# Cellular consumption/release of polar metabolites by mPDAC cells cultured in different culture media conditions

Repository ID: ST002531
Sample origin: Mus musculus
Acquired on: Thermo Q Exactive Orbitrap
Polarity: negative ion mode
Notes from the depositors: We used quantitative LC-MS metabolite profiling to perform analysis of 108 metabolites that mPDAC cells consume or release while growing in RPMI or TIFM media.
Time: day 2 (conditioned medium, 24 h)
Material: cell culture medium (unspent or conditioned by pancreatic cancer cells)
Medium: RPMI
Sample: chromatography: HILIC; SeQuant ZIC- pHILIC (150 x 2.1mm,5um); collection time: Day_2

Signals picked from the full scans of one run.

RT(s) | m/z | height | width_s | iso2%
116 | 436.952 | 1.6e5 | 21 | -
116 | 327.236 | 1.5e5 | 8 | -
116 | 109.794 | 1.4e5 | 12 | -
116 | 857.687 | 1.4e5 | 16 | -
116 | 221.008 | 1.4e5 | 19 | -
116 | 79.106 | 1.3e5 | 9 | -
116 | 90.447 | 1.3e5 | 9 | -
116 | 107.594 | 1.3e5 | 13 | -
116 | 85.187 | 1.2e5 | 13 | -
116 | 85.168 | 1.1e5 | 17 | -
116 | 667.424 | 1.1e5 | 12 | -
116 | 173.091 | 1.1e5 | 20 | -
116 | 74.208 | 1.1e5 | 16 | -
116 | 71.795 | 1.1e5 | 16 | -
116 | 74.190 | 9.1e4 | 13 | -
117 | 350.363 | 2.2e5 | 13 | -
117 | 359.156 | 2.2e5 | 15 | -
117 | 686.429 | 2.2e5 | 10 | -
117 | 250.852 | 1.9e5 | 15 | -
117 | 98.792 | 1.7e5 | 5 | -
117 | 255.277 | 1.7e5 | 9 | -
117 | 210.349 | 1.6e5 | 16 | -
117 | 227.529 | 1.6e5 | 12 | -
117 | 506.350 | 1.5e5 | 12 | -
117 | 149.316 | 1.5e5 | 14 | -
117 | 287.174 | 1.5e5 | 17 | -
117 | 245.160 | 1.4e5 | 19 | -
117 | 133.055 | 1.4e5 | 21 | -
117 | 301.904 | 1.4e5 | 17 | -
117 | 104.414 | 1.4e5 | 17 | -
117 | 638.238 | 1.4e5 | 10 | -
117 | 98.787 | 1.4e5 | 9 | -
117 | 136.087 | 1.3e5 | 17 | -
117 | 85.174 | 1.2e5 | 13 | -
117 | 155.718 | 1.2e5 | 14 | -
117 | 90.031 | 1.2e5 | 14 | -
117 | 117.436 | 1.2e5 | 15 | -
117 | 541.275 | 1.1e5 | 20 | -
117 | 74.843 | 1.1e5 | 15 | -
117 | 74.196 | 1.1e5 | 14 | -
117 | 102.372 | 1.1e5 | 15 | -
117 | 81.197 | 1.0e5 | 21 | -
117 | 81.552 | 1.0e5 | 20 | -
117 | 113.227 | 1.0e5 | 20 | -
117 | 74.201 | 9.7e4 | 10 | -
117 | 82.637 | 9.7e4 | 22 | -
117 | 82.274 | 9.5e4 | 7 | -
117 | 71.502 | 9.2e4 | 10 | -
117 | 78.090 | 8.5e4 | 14 | -
118 | 197.029 | 2.3e5 | 15 | -
118 | 722.606 | 2.2e5 | 13 | -
118 | 384.524 | 1.7e5 | 16 | -
118 | 152.924 | 1.6e5 | 15 | -
118 | 162.540 | 1.6e5 | 12 | -
118 | 256.111 | 1.6e5 | 10 | -
118 | 321.213 | 1.5e5 | 14 | -
118 | 137.963 | 1.5e5 | 12 | -
118 | 165.602 | 1.4e5 | 17 | -
118 | 158.589 | 1.4e5 | 14 | -
118 | 232.614 | 1.4e5 | 19 | -
118 | 904.696 | 1.4e5 | 16 | -
118 | 264.922 | 1.4e5 | 17 | -
118 | 256.744 | 1.4e5 | 21 | -
118 | 188.110 | 1.3e5 | 9 | -
118 | 119.946 | 1.3e5 | 13 | -
118 | 254.238 | 1.3e5 | 15 | -
118 | 85.251 | 1.3e5 | 19 | -
118 | 97.989 | 1.3e5 | 16 | -
118 | 98.779 | 1.2e5 | 19 | -
118 | 102.876 | 1.2e5 | 13 | -
118 | 161.540 | 1.1e5 | 12 | -
118 | 74.205 | 1.1e5 | 19 | -
118 | 75.477 | 1.1e5 | 17 | -
118 | 93.007 | 1.0e5 | 15 | -
118 | 193.542 | 9.3e4 | 16 | -
118 | 77.757 | 9.3e4 | 14 | -
119 | 585.515 | 2.3e5 | 15 | -
119 | 684.554 | 2.1e5 | 13 | -
119 | 159.443 | 2.0e5 | 20 | -
119 | 92.470 | 1.8e5 | 16 | -
119 | 627.437 | 1.8e5 | 6 | -
119 | 437.252 | 1.7e5 | 8 | -
119 | 553.752 | 1.7e5 | 12 | -
119 | 469.735 | 1.6e5 | 20 | -
119 | 192.245 | 1.5e5 | 15 | -
119 | 205.647 | 1.5e5 | 12 | -
119 | 184.704 | 1.4e5 | 16 | -
119 | 85.177 | 1.4e5 | 12 | -
119 | 144.137 | 1.3e5 | 19 | -
119 | 97.521 | 1.3e5 | 17 | -
119 | 71.762 | 1.2e5 | 15 | -
119 | 176.458 | 1.2e5 | 17 | -
119 | 137.940 | 1.2e5 | 13 | -
119 | 74.212 | 1.1e5 | 19 | -
119 | 98.783 | 1.1e5 | 12 | -
119 | 89.206 | 1.1e5 | 17 | -
119 | 237.872 | 1.1e5 | 19 | -
119 | 230.305 | 1.1e5 | 13 | -
119 | 115.950 | 1.0e5 | 15 | -
119 | 94.774 | 1.0e5 | 17 | -
119 | 115.938 | 1.0e5 | 19 | -
119 | 108.137 | 9.9e4 | 16 | -
119 | 74.218 | 8.8e4 | 17 | -
119 | 125.902 | 8.6e4 | 15 | -
119 | 166.979 | 8.4e4 | 14 | -
119 | 103.898 | 8.2e4 | 17 | -
119 | 78.766 | 8.2e4 | 14 | -
120 | 662.401 | 2.2e5 | 9 | -
120 | 341.198 | 1.7e5 | 13 | -
120 | 211.734 | 1.6e5 | 13 | -
120 | 216.295 | 1.6e5 | 19 | -
120 | 197.527 | 1.6e5 | 17 | -
120 | 353.204 | 1.6e5 | 15 | -
120 | 224.254 | 1.5e5 | 9 | -
120 | 128.692 | 1.4e5 | 17 | -
120 | 350.358 | 1.4e5 | 13 | -
120 | 298.241 | 1.4e5 | 13 | -
120 | 98.809 | 1.4e5 | 13 | -
120 | 168.752 | 1.3e5 | 16 | -
120 | 250.849 | 1.3e5 | 14 | -
120 | 121.884 | 1.3e5 | 20 | -
120 | 74.211 | 1.2e5 | 21 | -
120 | 99.419 | 1.2e5 | 15 | -
120 | 109.239 | 1.1e5 | 14 | -
120 | 355.269 | 1.1e5 | 26 | -
120 | 86.409 | 1.1e5 | 10 | -
120 | 130.846 | 1.0e5 | 20 | -
120 | 74.844 | 7.3e4 | 15 | -
122 | 297.246 | 2.2e5 | 20 | -
122 | 294.401 | 2.0e5 | 17 | -
122 | 149.317 | 1.4e5 | 12 | -
122 | 119.313 | 1.3e5 | 20 | -
122 | 253.219 | 1.2e5 | 12 | -
122 | 188.437 | 1.2e5 | 5 | -
122 | 115.933 | 1.2e5 | 10 | -
122 | 360.117 | 1.1e5 | 22 | -
122 | 146.692 | 1.1e5 | 20 | -
122 | 329.089 | 1.1e5 | 10 | -
122 | 86.022 | 1.0e5 | 6 | -
122 | 109.795 | 9.9e4 | 12 | -
123 | 255.213 | 2.3e5 | 16 | -
123 | 553.774 | 1.9e5 | 8 | -
123 | 279.235 | 1.6e5 | 14 | -
123 | 755.664 | 1.6e5 | 22 | -
123 | 238.130 | 1.5e5 | 25 | -
123 | 291.199 | 1.1e5 | 183 | -
123 | 96.132 | 1.0e5 | 23 | -
123 | 179.925 | 9.8e4 | 6 | -
123 | 115.958 | 9.2e4 | 12 | -
124 | 259.102 | 2.0e5 | 8 | -
124 | 255.201 | 1.7e5 | 8 | -
124 | 167.011 | 1.5e5 | 10 | -
124 | 291.081 | 1.4e5 | 8 | -
124 | 261.007 | 1.4e5 | 13 | -
124 | 283.113 | 1.3e5 | 5 | -
124 | 299.262 | 1.3e5 | 12 | -
124 | 85.195 | 1.1e5 | 15 | -
124 | 85.191 | 9.5e4 | 10 | -
124 | 98.775 | 8.5e4 | 7 | -
124 | 98.835 | 5.7e4 | 8 | -
125 | 199.172 | 2.3e5 | 13 | -
125 | 249.080 | 1.3e5 | 12 | -
125 | 385.181 | 1.2e5 | 10 | -
125 | 451.258 | 1.1e5 | 27 | -
125 | 105.001 | 9.2e4 | 62 | -
125 | 115.964 | 9.0e4 | 8 | -
126 | 241.074 | 2.0e5 | 13 | -
126 | 229.056 | 1.9e5 | 7 | -
126 | 80.012 | 1.3e5 | 163 | -
126 | 337.208 | 1.1e5 | 7 | -
126 | 312.353 | 1.1e5 | 12 | -
126 | 411.493 | 9.2e4 | 9 | -
126 | 797.637 | 8.2e4 | 13 | -
126 | 464.160 | 7.0e4 | 9 | -
127 | 269.141 | 2.2e5 | 9 | -
127 | 865.161 | 1.1e5 | 9 | -
127 | 283.287 | 1.1e5 | 12 | -
127 | 138.027 | 8.4e4 | 8 | -
127 | 260.783 | 6.6e4 | 6 | -
127 | 115.603 | 6.4e4 | 11 | -
127 | 117.020 | 6.3e4 | 22 | -
127 | 107.594 | 6.2e4 | 13 | -
129 | 76.971 | 1.6e5 | 96 | -
129 | 255.280 | 1.4e5 | 6 | -
130 | 171.141 | 1.8e5 | 14 | -
130 | 668.068 | 1.3e5 | 7 | -
130 | 194.990 | 7.9e4 | 8 | -
130 | 350.366 | 7.4e4 | 9 | -
130 | 249.085 | 6.9e4 | 8 | -
131 | 553.725 | 1.1e5 | 7 | -
131 | 662.396 | 1.0e5 | 11 | -
131 | 188.423 | 8.3e4 | 7 | -
131 | 181.055 | 7.1e4 | 7 | -
131 | 224.237 | 6.4e4 | 11 | -
131 | 887.722 | 5.8e4 | 16 | -
131 | 119.947 | 5.3e4 | 11 | -
131 | 301.906 | 4.5e4 | 14 | -
132 | 499.359 | 1.3e5 | 15 | -
132 | 312.995 | 1.3e5 | 292 | -
132 | 253.147 | 8.2e4 | 8 | -
133 | 219.068 | 1.9e5 | 9 | -
133 | 96.978 | 1.4e5 | 45 | -
133 | 165.042 | 1.3e5 | 8 | -
133 | 183.969 | 1.2e5 | 14 | -
133 | 256.224 | 7.4e4 | 5 | -
133 | 518.346 | 5.7e4 | 11 | -
134 | 230.999 | 2.2e5 | 11 | -
134 | 556.330 | 8.3e4 | 15 | -
134 | 201.024 | 6.4e4 | 8 | -
134 | 826.663 | 5.0e4 | 8 | -
134 | 244.967 | 4.9e4 | 11 | -
134 | 535.286 | 4.4e4 | 8 | -
136 | 169.100 | 1.2e5 | 70 | -
136 | 77.015 | 7.0e4 | 43 | -
136 | 87.009 | 4.6e4 | 20 | -
136 | 166.995 | 2.7e4 | 24 | -
137 | 159.498 | 6.4e4 | 6 | -
137 | 173.120 | 4.4e4 | 11 | -
137 | 74.220 | 4.4e4 | 5 | -
137 | 74.240 | 3.7e4 | 9 | -
137 | 87.046 | 3.7e4 | 8 | -
138 | 511.225 | 1.3e5 | 19 | -
138 | 336.330 | 4.2e4 | 12 | -
138 | 159.104 | 3.8e4 | 13 | -
138 | 211.099 | 3.4e4 | 21 | -
139 | 143.109 | 2.2e5 | 14 | -
139 | 123.990 | 6.4e4 | 33 | -
139 | 199.009 | 4.5e4 | 8 | -
139 | 160.951 | 2.7e4 | 12 | -
139 | 403.023 | 2.4e4 | 6 | -
139 | 131.036 | 2.4e4 | 24 | -
140 | 225.009 | 3.1e4 | 12 | -
140 | 205.877 | 1.9e4 | 11 | -
141 | 334.993 | 3.9e4 | 9 | -
141 | 113.000 | 3.3e4 | 38 | -
141 | 271.347 | 2.2e4 | 9 | -
143 | 351.036 | 1.8e5 | 11 | -
143 | 277.020 | 1.8e5 | 9 | -
143 | 132.869 | 2.7e4 | 17 | -
143 | 256.746 | 2.1e4 | 7 | -
143 | 98.805 | 2.1e4 | 11 | -
144 | 448.310 | 9.9e4 | 14 | -
144 | 156.068 | 6.9e4 | 14 | -
144 | 464.194 | 4.2e4 | 8 | -
144 | 199.002 | 2.9e4 | 8 | -
144 | 469.739 | 2.4e4 | 11 | -
144 | 357.287 | 2.3e4 | 6 | -
144 | 85.005 | 1.9e4 | 8 | -
145 | 164.979 | 5.6e4 | 12 | -
145 | 242.178 | 4.3e4 | 13 | -
145 | 565.255 | 3.3e4 | 13 | -
145 | 137.992 | 3.2e4 | 12 | -
145 | 340.999 | 3.1e4 | 11 | -
145 | 662.408 | 2.7e4 | 10 | -
145 | 262.147 | 2.0e4 | 13 | -
146 | 159.086 | 9.0e4 | 12 | -
146 | 229.110 | 2.9e4 | 11 | -
146 | 475.271 | 2.5e4 | 8 | -
146 | 117.057 | 2.1e4 | 14 | -
147 | 129.093 | 1.1e5 | 10 | -
147 | 487.276 | 2.7e4 | 15 | -
147 | 857.689 | 2.0e4 | 13 | -
147 | 222.985 | 1.9e4 | 5 | -
149 | 154.089 | 6.1e4 | 19 | -
149 | 115.005 | 4.0e4 | 16 | -
149 | 171.104 | 3.9e4 | 20 | -
149 | 142.918 | 3.3e4 | 40 | -
149 | 237.136 | 3.2e4 | 8 | -
149 | 243.126 | 2.7e4 | 8 | -
149 | 157.088 | 2.0e4 | 32 | -
150 | 215.094 | 6.6e4 | 8 | -
150 | 190.147 | 5.3e4 | 7 | -
150 | 231.126 | 4.5e4 | 8 | -
150 | 145.088 | 4.4e4 | 8 | -
150 | 140.073 | 3.3e4 | 35 | -
150 | 217.110 | 2.7e4 | 7 | -
150 | 333.114 | 2.4e4 | 8 | -
150 | 159.443 | 2.1e4 | 18 | -
150 | 178.052 | 1.9e4 | 7 | -
151 | 190.950 | 2.2e5 | 8 | -
151 | 115.077 | 1.5e5 | 6 | -
151 | 285.128 | 6.5e4 | 7 | -
151 | 423.942 | 5.0e4 | 6 | -
151 | 165.057 | 4.7e4 | 7 | -
151 | 149.062 | 4.2e4 | 7 | -
151 | 192.947 | 4.2e4 | 7 | -
151 | 226.020 | 3.8e4 | 13 | -
151 | 380.980 | 3.3e4 | 14 | -
151 | 240.146 | 2.9e4 | 17 | -
151 | 188.419 | 2.2e4 | 12 | -
152 | 76.971 | 1.1e5 | 8 | -
152 | 166.959 | 4.6e4 | 27 | -
152 | 172.072 | 4.6e4 | 7 | -
152 | 165.021 | 3.0e4 | 19 | -
152 | 140.920 | 3.0e4 | 27 | -
152 | 144.963 | 2.8e4 | 6 | -
152 | 164.037 | 2.4e4 | 19 | -
152 | 175.099 | 2.3e4 | 10 | -
152 | 136.043 | 2.3e4 | 17 | -
152 | 146.960 | 2.2e4 | 5 | -
153 | 184.063 | 4.1e4 | 19 | -
153 | 206.084 | 2.5e4 | 12 | -
153 | 185.083 | 2.4e4 | 23 | -
153 | 135.077 | 2.2e4 | 8 | -
153 | 250.039 | 1.9e4 | 12 | -
155 | 227.131 | 3.3e4 | 26 | -
155 | 201.078 | 3.0e4 | 19 | -
155 | 116.960 | 2.3e4 | 6 | -
155 | 170.084 | 2.3e4 | 36 | -
155 | 668.042 | 2.2e4 | 5 | -
156 | 145.050 | 4.7e4 | 12 | -
156 | 128.073 | 3.9e4 | 17 | -
156 | 159.503 | 3.1e4 | 12 | -
156 | 146.026 | 2.1e4 | 11 | -
157 | 114.935 | 5.4e4 | 36 | -
157 | 239.999 | 2.7e4 | 18 | -
157 | 191.021 | 2.0e4 | 28 | -
157 | 168.051 | 1.9e4 | 23 | -
158 | 161.047 | 4.4e4 | 34 | -
158 | 411.093 | 3.5e4 | 36 | -
158 | 398.876 | 2.4e4 | 50 | -
158 | 233.926 | 2.2e4 | 28 | -
158 | 199.063 | 2.0e4 | 12 | -
159 | 174.956 | 7.1e4 | 37 | -
159 | 85.013 | 3.5e4 | 53 | -
159 | 112.986 | 3.3e4 | 17 | -
159 | 171.068 | 3.0e4 | 41 | -
159 | 117.066 | 2.5e4 | 8 | -
161 | 232.927 | 1.1e5 | 36 | -
161 | 213.966 | 7.1e4 | 11 | -
161 | 135.046 | 4.7e4 | 16 | -
161 | 334.992 | 2.0e4 | 8 | -
161 | 162.895 | 1.9e4 | 16 | -
161 | 242.105 | 1.9e4 | 42 | -
162 | 208.936 | 1.2e5 | 41 | -
162 | 117.930 | 1.1e5 | 72 | -
162 | 118.905 | 3.6e4 | 15 | -
162 | 176.897 | 2.1e4 | 17 | -
162 | 167.059 | 2.1e4 | 39 | -
163 | 173.959 | 1.0e5 | 39 | -
163 | 179.013 | 5.9e4 | 15 | -
163 | 210.933 | 4.6e4 | 30 | -
163 | 78.919 | 3.0e4 | 40 | -
163 | 136.045 | 2.7e4 | 15 | -
163 | 146.989 | 2.7e4 | 16 | -
163 | 130.088 | 2.2e4 | 11 | -
163 | 194.941 | 2.1e4 | 47 | -
163 | 206.243 | 1.9e4 | 8 | -
164 | 102.057 | 5.4e4 | 47 | -
164 | 203.004 | 3.0e4 | 13 | -
164 | 192.068 | 1.9e4 | 15 | -
165 | 154.949 | 7.8e4 | 40 | -
165 | 118.993 | 4.5e4 | 234 | -
165 | 162.961 | 3.6e4 | 36 | -
165 | 118.928 | 3.5e4 | 33 | -
165 | 116.908 | 3.3e4 | 18 | -
165 | 414.879 | 3.0e4 | 29 | -
165 | 310.905 | 2.7e4 | 31 | -
165 | 423.980 | 2.6e4 | 5 | -
165 | 242.009 | 2.5e4 | 11 | -
165 | 137.025 | 2.3e4 | 36 | -
165 | 187.063 | 2.0e4 | 34 | -
165 | 160.898 | 1.9e4 | 10 | -
165 | 103.016 | 1.9e4 | 45 | -
167 | 91.023 | 7.0e4 | 13 | -
167 | 86.000 | 5.3e4 | 61 | -
167 | 105.990 | 4.6e4 | 12 | -
167 | 171.014 | 2.8e4 | 15 | -
167 | 351.863 | 1.9e4 | 42 | -
168 | 164.048 | 5.1e4 | 15 | -
169 | 196.905 | 1.0e5 | 48 | -
169 | 147.013 | 8.4e4 | 15 | -
170 | 235.955 | 1.3e5 | 36 | -
170 | 99.010 | 2.9e4 | 17 | -
171 | 139.065 | 5.5e4 | 17 | -
171 | 307.122 | 2.8e4 | 19 | -
173 | 252.886 | 5.4e4 | 38 | -
173 | 334.970 | 2.2e4 | 10 | -
173 | 81.046 | 1.9e4 | 29 | -
174 | 545.028 | 5.3e4 | 17 | -
174 | 94.990 | 2.1e4 | 50 | -
174 | 194.917 | 2.1e4 | 13 | -
175 | 196.912 | 3.5e4 | 35 | -
176 | 274.883 | 4.6e4 | 36 | -
176 | 358.883 | 3.1e4 | 38 | -
176 | 553.733 | 1.9e4 | 10 | -
176 | 159.068 | 1.9e4 | 42 | -
177 | 350.863 | 6.9e4 | 39 | -
179 | 341.006 | 2.0e4 | 11 | -
180 | 104.004 | 2.3e4 | 18 | -
181 | 254.884 | 5.2e4 | 47 | -
181 | 141.925 | 4.1e4 | 83 | -
181 | 178.052 | 3.5e4 | 12 | -
184 | 423.977 | 2.6e4 | 5 | -
185 | 668.580 | 1.9e4 | 7 | -
188 | 865.186 | 2.1e4 | 25 | -
191 | 197.105 | 1.2e5 | 13 | -
191 | 242.963 | 2.9e4 | 39 | -
191 | 334.974 | 2.1e4 | 9 | -
192 | 159.502 | 3.6e4 | 5 | -
